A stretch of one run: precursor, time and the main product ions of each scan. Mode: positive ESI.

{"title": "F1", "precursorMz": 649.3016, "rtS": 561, "Mz": [337.1056, 475.2180, 521.4201, 547.2706, 548.2718, 549.2853, 575.2652, 576.2701, 577.2755, 578.2803, 603.2551, 621.3069, 622.3069, 649.3026], "intensity": [0.057, 0.030, 0.042, 0.064, 0.029, 0.022, 0.473, 0.172, 0.107, 0.027, 0.034, 0.094, 0.047, 1.000]}

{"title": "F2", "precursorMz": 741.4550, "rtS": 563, "Mz": [121.1028, 135.1145, 164.0092, 167.0055, 307.2209, 491.2614, 492.2658, 575.5012, 595.4783, 599.5005, 617.4512, 649.2802, 738.4865, 741.4551], "intensity": [0.014, 0.021, 0.018, 0.016, 0.019, 0.208, 0.061, 0.013, 0.018, 0.028, 0.036, 0.022, 0.014, 1.000]}

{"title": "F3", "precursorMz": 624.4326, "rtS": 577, "Mz": [477.9897, 497.4208, 498.4247, 540.0066, 558.0166, 622.0292], "intensity": [0.039, 0.162, 0.049, 0.102, 0.036, 1.000]}

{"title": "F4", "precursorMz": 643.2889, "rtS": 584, "Mz": [148.9976, 305.1169, 365.1335, 389.1718, 497.4194, 515.3755, 517.3895, 518.3783, 519.4036, 520.4091, 640.4046, 640.9027, 641.3851, 643.2909], "intensity": [0.207, 0.062, 0.049, 0.080, 0.115, 0.048, 0.152, 0.059, 0.572, 0.180, 0.098, 0.077, 0.061, 1.000]}

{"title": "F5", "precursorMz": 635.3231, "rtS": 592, "Mz": [459.2191, 460.2254, 461.2343, 533.2562, 534.2609, 535.2726, 561.2864, 562.2901, 563.3011, 564.3051, 589.2803, 607.2921, 608.2951, 635.3231], "intensity": [0.006, 0.010, 0.014, 0.011, 0.008, 0.006, 0.195, 0.081, 0.069, 0.024, 0.012, 0.022, 0.009, 1.000]}

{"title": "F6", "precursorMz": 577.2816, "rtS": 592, "Mz": [421.2369, 476.2220, 477.2247, 503.2450, 504.2478, 549.2864, 550.2898, 551.2927, 577.2811], "intensity": [0.044, 0.094, 0.031, 0.514, 0.192, 1.000, 0.417, 0.070, 0.569]}

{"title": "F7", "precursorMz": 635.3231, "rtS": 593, "Mz": [460.2252, 461.2336, 462.2382, 533.2543, 534.2595, 535.2705, 561.2862, 562.2893, 563.3001, 564.3043, 589.2820, 607.2927, 608.2976, 635.3229], "intensity": [0.013, 0.016, 0.007, 0.013, 0.009, 0.008, 0.219, 0.093, 0.081, 0.029, 0.014, 0.026, 0.010, 1.000]}

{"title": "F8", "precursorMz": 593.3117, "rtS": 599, "Mz": [460.2267, 461.2372, 462.2412, 503.2456, 504.2442, 533.2516, 549.2893, 550.2983, 561.2881, 562.2897, 563.2906, 565.2819, 565.3143, 593.3120], "intensity": [0.049, 0.089, 0.033, 0.081, 0.045, 0.036, 0.032, 0.030, 0.622, 0.262, 0.043, 0.033, 0.050, 1.000]}

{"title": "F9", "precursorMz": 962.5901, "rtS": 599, "Mz": [335.2555, 563.3149, 681.3438, 682.3436, 683.3625, 799.5463, 800.5309, 959.5690, 960.5828, 962.5884], "intensity": [0.016, 0.012, 0.071, 0.021, 0.066, 0.020, 0.018, 0.036, 0.027, 1.000]}

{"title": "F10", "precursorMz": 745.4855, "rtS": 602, "Mz": [148.9964, 184.0741, 307.2271, 335.2580, 491.2605, 492.2678, 495.2926, 496.2964, 577.5203, 601.5162, 603.5362, 617.4461, 743.4677, 745.4857], "intensity": [0.034, 0.060, 0.054, 0.045, 0.137, 0.027, 0.078, 0.021, 0.025, 0.036, 0.029, 0.019, 0.019, 1.000]}

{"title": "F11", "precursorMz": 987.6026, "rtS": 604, "Mz": [261.2200, 335.2564, 336.2582, 363.2880, 364.2897, 365.2986, 641.5157, 681.3464, 682.3466, 709.3751, 710.3755, 987.6006], "intensity": [0.007, 0.012, 0.006, 0.011, 0.011, 0.005, 0.006, 0.034, 0.006, 0.017, 0.005, 1.000]}

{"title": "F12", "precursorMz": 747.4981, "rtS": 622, "Mz": [148.9974, 184.0707, 195.0014, 313.2782, 469.2762, 470.2787, 493.2763, 519.2934, 572.4738, 577.5245, 603.5368, 625.5143, 626.5187, 747.5013], "intensity": [0.263, 0.066, 0.037, 0.040, 0.125, 0.037, 0.036, 0.053, 0.110, 0.065, 0.133, 0.102, 0.045, 1.000]}

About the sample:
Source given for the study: food metagenome
Acquired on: maXis
Study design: A broad survey of food and beverage samples (plant, animal, fungal, complex foods and drinks) profiled by untargeted LC-MS/MS after a standard ethanol extraction. The design is a reference catalogue of many food types rather than a controlled intervention.
Method: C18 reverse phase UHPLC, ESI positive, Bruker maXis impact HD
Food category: food_source_plant
Setting: solid material, frozen
Extract: ethanol-water (19:1)
Material: Kale_raw
Study: GFOP - Food - Beverage - Data set 1
Repository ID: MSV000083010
